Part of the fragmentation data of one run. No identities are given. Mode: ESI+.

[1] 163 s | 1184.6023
531.276 100
1184.606 68
637.306 12
548.302 11
654.335 5
397.203 5
411.181 3

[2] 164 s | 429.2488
295.195 100
429.255 92
309.211 45
369.233 25
310.212 4
191.032 2

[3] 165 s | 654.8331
637.308 100
581.245 45
638.312 31
525.181 13
582.247 8
337.023 4
393.087 4
469.117 2

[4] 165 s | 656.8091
639.313 100
583.251 31
637.309 18
59.062 7
640.315 7
581.247 6
527.187 6
656.810 5
582.251 4
654.337 3
525.183 2
648.304 2
526.194 2

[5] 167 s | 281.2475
151.028 100
150.026 87
149.023 56
207.092 19
281.249 12
206.088 7
121.029 4
245.226 4
263.237 4
205.087 4
122.031 3
123.034 3

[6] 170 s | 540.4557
523.435 100
540.451 100
505.429 86
487.418 37
469.406 23
459.430 14
451.396 11
327.203 11
505.459 10
387.319 9
184.074 8
505.384 7
403.354 7
389.329 6
459.407 6
163.112 6
279.234 6
237.180 6
405.338 5
522.380 5
235.204 4
159.086 4

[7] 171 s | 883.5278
553.258 100
823.438 3
801.422 3

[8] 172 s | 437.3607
437.358 100
377.132 14
261.045 4
420.259 3
419.346 2
217.060 2
420.341 1
151.108 1
419.392 1
378.144 1
256.964 1

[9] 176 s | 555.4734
555.469 100
372.104 35
356.072 22
371.101 17
355.073 11
538.149 11
59.062 9
282.052 8
223.064 8
266.997 6
281.057 5
268.002 5
538.429 5
224.067 5
342.014 3
495.198 2
298.082 2
421.185 2
504.096 2
495.237 2
208.035 2
539.262 2

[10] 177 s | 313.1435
149.022 100
91.055 58
205.088 23
281.241 6
255.157 5
57.071 3
245.224 3
221.226 3
271.165 3
239.074 3
296.194 2
281.256 2
121.028 2

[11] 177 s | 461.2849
379.283 100
461.287 45
401.264 29
327.225 8
104.992 7
444.322 3

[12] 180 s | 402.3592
402.360 100
269.244 15
301.129 13
385.328 13
367.326 12
328.224 8
353.316 6
385.205 5
174.146 5
88.112 4
385.242 4
385.301 4
349.340 4
123.113 4
342.086 4
342.101 4
149.023 4
305.144 4
293.245 4
269.261 3
384.339 3
156.962 3

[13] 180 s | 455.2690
321.210 100
455.265 90
395.247 23
414.268 3
339.236 2
420.361 2

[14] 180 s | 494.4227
476.230 100
477.388 65
459.386 49
494.425 35
277.214 30
283.260 28
435.275 15
431.375 12
184.070 12
133.100 11
441.370 10
434.146 10
399.090 9
167.988 7
431.397 7
137.093 6
293.192 6
86.092 6
441.386 5
253.220 3
95.084 3
81.072 3

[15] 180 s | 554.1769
371.102 100
355.070 58
554.177 31
223.064 25
281.051 19
267.000 14
420.184 10
537.149 9
207.033 8
419.187 6
297.084 6
445.128 4
341.019 4
537.455 3
552.502 3
519.142 3
537.423 3

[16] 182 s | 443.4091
407.394 100
443.405 63
425.402 26
309.205 15
426.412 13
301.135 13
263.240 10
319.317 10
185.150 9
389.370 9
181.150 9
426.364 8
245.223 8
95.090 7
135.114 7
383.235 7
323.228 7
406.096 6
371.360 6
425.328 5
408.413 5
133.102 5

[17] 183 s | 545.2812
435.170 100
545.277 60
229.002 31
183.040 14
379.105 11
165.030 4

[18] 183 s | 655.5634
655.567 100
638.314 16
59.062 10
582.248 7
638.491 1
526.208 1
554.260 1
620.305 1
619.429 1
444.352 1

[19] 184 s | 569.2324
569.232 100
534.453 12
552.466 7
516.450 5
533.465 2
488.463 2
498.440 1
59.061 1
505.458 1
506.468 1
509.242 1
459.158 1
291.189 1
280.233 1
279.227 1
449.339 1

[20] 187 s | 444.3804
444.380 100
59.063 30
381.375 22
409.368 15
324.234 8
427.374 8
310.216 8
363.370 6
363.294 5
384.254 4
309.218 4
377.329 4
310.202 3
185.118 3
408.400 3
427.351 2
391.349 2
185.149 2
225.136 2
275.270 2
167.137 1
139.110 1

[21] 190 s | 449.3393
367.282 100
389.260 37
59.062 29
104.992 11
315.225 7
243.022 4
431.357 3
414.342 2
432.348 2

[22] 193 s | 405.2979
405.298 100
323.227 18
345.217 2
327.297 1
341.229 1
364.261 1
364.241 1
363.218 1
345.305 1

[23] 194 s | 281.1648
151.028 100
150.027 84
149.024 53
281.168 25
207.091 17
206.089 7
122.033 6
121.030 4
123.033 4
205.087 4
245.229 3

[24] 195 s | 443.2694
323.226 100
309.210 60
383.247 31
341.238 5
383.287 3

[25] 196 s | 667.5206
667.521 100
309.209 12
607.501 11
323.226 9
383.245 3
625.484 1
665.410 1
341.235 1
327.218 1

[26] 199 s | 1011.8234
1011.814 100
667.512 61
727.539 12
951.653 8
620.495 7
951.695 6
951.763 6
727.442 6
635.502 5
621.495 4
951.607 4
667.339 4
938.646 3
621.462 3
621.436 3
953.592 3
309.211 3
697.443 2
669.610 2
613.421 2
952.607 2
727.320 1

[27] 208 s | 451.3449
59.063 100
416.363 66
434.370 64
433.366 36
433.398 32
60.063 22
416.342 13
173.072 12
173.087 8
349.250 8
301.136 7
202.169 6
415.352 6
320.261 5
133.065 5
167.029 4
419.347 3
415.338 3

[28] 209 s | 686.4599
391.284 100
279.157 35
149.022 24
167.033 7
205.085 7
686.462 4
408.304 3
261.153 2

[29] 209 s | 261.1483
98.974 100
158.998 71
141.009 28
140.004 23
159.036 22
201.061 22
159.995 20
160.037 20
116.984 17
99.982 16
99.974 12
201.018 11
71.957 10
160.003 10
59.065 9

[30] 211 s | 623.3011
623.304 100
59.063 6
605.446 2
563.223 2
588.507 1
605.515 1
578.487 1
563.315 1
233.077 1
345.115 1
327.084 1

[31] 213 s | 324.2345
149.023 100
279.161 92
205.085 42
112.076 21
146.062 15
279.088 7
123.119 6
242.252 5
307.251 5
289.160 5
263.985 4
201.051 4
307.176 4
69.070 4
113.059 3
101.060 3
251.199 3
109.101 2
279.100 2
115.073 2

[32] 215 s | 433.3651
433.366 100
415.361 40
416.216 25
119.085 8
416.234 7
416.377 4
263.248 3
136.083 3
59.061 2
89.058 2
135.078 1
135.115 1
120.089 1
323.232 1
301.128 1
261.969 1
259.247 1

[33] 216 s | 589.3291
589.329 100
59.062 11
571.372 1
553.470 1
572.421 1
572.447 1

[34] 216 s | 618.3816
618.386 100
88.111 8
559.158 5
601.515 3
337.245 2
338.247 2
559.174 2
558.341 2
282.242 2
88.122 1
339.238 1
601.408 1
455.348 1
309.150 1
533.268 1
184.083 1
583.471 1
582.363 1
558.298 1
441.321 1

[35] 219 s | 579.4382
579.439 100
301.140 90
561.487 15
543.475 3

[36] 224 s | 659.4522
301.141 100
381.296 14
177.088 6
599.271 4
465.224 3
555.289 3
178.096 3
623.467 3

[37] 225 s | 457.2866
457.284 100
323.226 66
397.286 29
401.224 24
337.241 6
345.162 6
289.101 3
285.169 3
173.044 2
341.235 2
415.281 2
416.276 2
440.260 2

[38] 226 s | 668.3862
651.356 100
668.387 24
595.301 8
353.189 5
609.422 2

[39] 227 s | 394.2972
394.300 100
151.028 49
150.027 45
149.022 24
152.030 16
282.166 10
169.039 10
377.311 10
377.339 9
281.160 9
59.062 8
116.141 6
377.224 6
377.364 5
280.166 5
114.141 5
57.071 5
71.087 4
170.040 4
168.035 3
116.111 3
264.160 3

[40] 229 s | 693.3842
414.271 100
415.273 93
413.265 54
302.142 32
301.140 26
303.144 19
633.440 13
59.063 5
633.155 4
633.343 3
349.294 3
657.437 2
631.332 2

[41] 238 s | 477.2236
435.171 100
477.222 83
229.003 52
417.162 51
183.041 25
379.109 15
165.030 12
361.101 9
117.008 7
147.019 5
460.291 5
459.383 3
391.290 2
59.064 2
215.079 2
417.361 2
441.369 2
159.016 2

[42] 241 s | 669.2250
669.225 100
219.173 25
59.062 12
596.381 10
279.093 4
279.164 3
606.869 2
540.309 2
608.973 2
413.258 2
609.345 2
607.011 2
413.283 2
634.507 1
652.408 1
609.294 1
608.883 1
607.159 1
203.139 1
547.168 1
633.377 1
609.106 1

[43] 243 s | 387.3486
369.333 100
387.345 74
85.065 32
327.090 25
327.071 19
173.127 12
370.345 10
59.063 9
267.274 8
369.299 8
339.318 8
95.085 5
301.146 5
83.088 5
285.280 5
339.344 4
297.231 4
67.053 4
183.062 4
369.368 4
370.285 3
81.071 3

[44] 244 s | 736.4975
736.503 100
413.265 6
59.063 4
458.374 4
676.367 3
618.170 3
734.179 2
634.383 2
676.406 2
279.165 1
616.220 1
654.404 1
719.397 1
719.446 1
616.187 1
301.142 1

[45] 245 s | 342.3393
301.141 100
325.312 26
342.336 11
307.305 4
289.288 2

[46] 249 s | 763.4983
763.491 100
219.174 24
220.178 19
221.180 6
746.472 5
690.407 3
746.440 2
179.105 2
703.400 1
616.177 1
413.266 1
634.347 1
414.271 1
180.108 1
745.479 1
659.409 1

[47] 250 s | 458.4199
458.415 100
88.113 80
423.397 25
441.316 17
397.300 12
423.344 11
441.383 11
398.295 9
315.187 7
398.312 7
409.384 4
95.087 4
441.333 4
441.357 3
409.360 3
298.239 2
123.113 2
240.994 2

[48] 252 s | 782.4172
782.421 100
184.071 11
722.455 2
764.527 1
503.380 1
414.269 1
722.329 1
723.507 1
764.563 1
722.490 1
694.217 1
621.401 1
599.530 1

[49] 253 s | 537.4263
537.430 100
59.063 23
477.330 22
416.033 4
504.095 4
520.141 4
337.220 3
282.046 2
479.251 2
455.363 2
419.378 2
337.203 2
337.212 2
479.372 2
478.342 1
477.283 1
477.369 1
221.090 1
327.967 1

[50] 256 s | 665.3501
665.347 100
237.166 27
133.064 13
119.087 12
411.177 11
429.196 9
279.120 9
605.466 6
441.198 5
235.150 4
545.250 3
243.102 3
369.233 2
307.119 2
656.928 2
630.534 2
131.088 2
528.207 2
413.264 1
261.124 1
605.288 1
603.423 1

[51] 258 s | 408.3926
149.023 100
391.285 64
167.033 15
279.159 11
261.148 4
113.132 3
71.086 3
408.391 2

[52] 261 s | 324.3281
324.325 100
149.023 15
279.159 12
205.086 6
86.096 1
279.093 1
289.176 1
307.179 1
289.158 1

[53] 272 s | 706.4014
706.399 100
184.072 13
88.113 8
301.135 3
185.079 3
368.985 2
646.329 2
452.345 2
451.337 2
689.377 2
413.280 2
369.140 2
369.229 2
689.451 1
688.181 1
427.280 1
646.164 1
646.423 1
413.259 1
619.301 1
452.325 1
558.247 1

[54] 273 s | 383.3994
301.141 100
383.398 71
338.345 4
365.359 3
351.321 2
321.319 2

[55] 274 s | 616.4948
279.160 100
149.022 52
205.085 43
616.490 11
557.156 3
581.479 2

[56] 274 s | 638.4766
621.311 100
301.141 79
638.477 16
360.324 6
582.112 4
377.092 4

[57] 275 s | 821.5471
786.510 100
350.172 42
568.342 33
219.172 14
804.526 11
614.391 7
568.363 7
512.269 7
804.481 4
748.476 3
385.173 3
762.520 2
717.484 2
695.535 2
638.496 2
360.333 2
431.229 2

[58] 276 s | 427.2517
427.252 100
179.000 17
247.065 11
164.984 9
194.995 3
261.080 3
329.148 3
410.398 3
263.062 2
88.110 2
409.397 2
410.296 2
105.031 1
180.985 1
180.973 1
383.183 1
344.999 1
89.115 1
149.019 1
185.126 1
324.320 1
176.982 1

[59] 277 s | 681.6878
621.309 100
344.351 38
681.684 16
621.415 4
622.311 2

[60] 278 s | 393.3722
149.022 100
150.026 87
151.028 56
393.371 29
168.037 13
109.101 12
167.033 12
281.165 11
169.040 9
280.163 8
71.086 4
113.133 4
57.072 3
114.135 2
279.160 2
263.156 2
262.149 2

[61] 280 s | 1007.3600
1007.359 100
895.230 25
951.299 18
479.082 1

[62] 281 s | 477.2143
417.160 100
335.177 52
361.097 28
279.114 23
271.206 14
305.035 13
223.052 12
215.143 7
243.179 3
59.062 3
193.040 2

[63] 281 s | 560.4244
560.425 100
88.113 19
542.473 3
543.467 2
334.279 1

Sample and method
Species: Homo sapiens
Study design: Serum from people with fatty liver disease (NAFLD/NASH) was collected at baseline and after 1 and 12 months of subcutaneous leptin treatment. The study asks how the serum metabolome changes during leptin administration.
Run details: time: baseline; material: serum; clinical group: fatty liver disease (NAFLD); method: positive mode QTOF; treatment: subcutaneous leptin
Dataset: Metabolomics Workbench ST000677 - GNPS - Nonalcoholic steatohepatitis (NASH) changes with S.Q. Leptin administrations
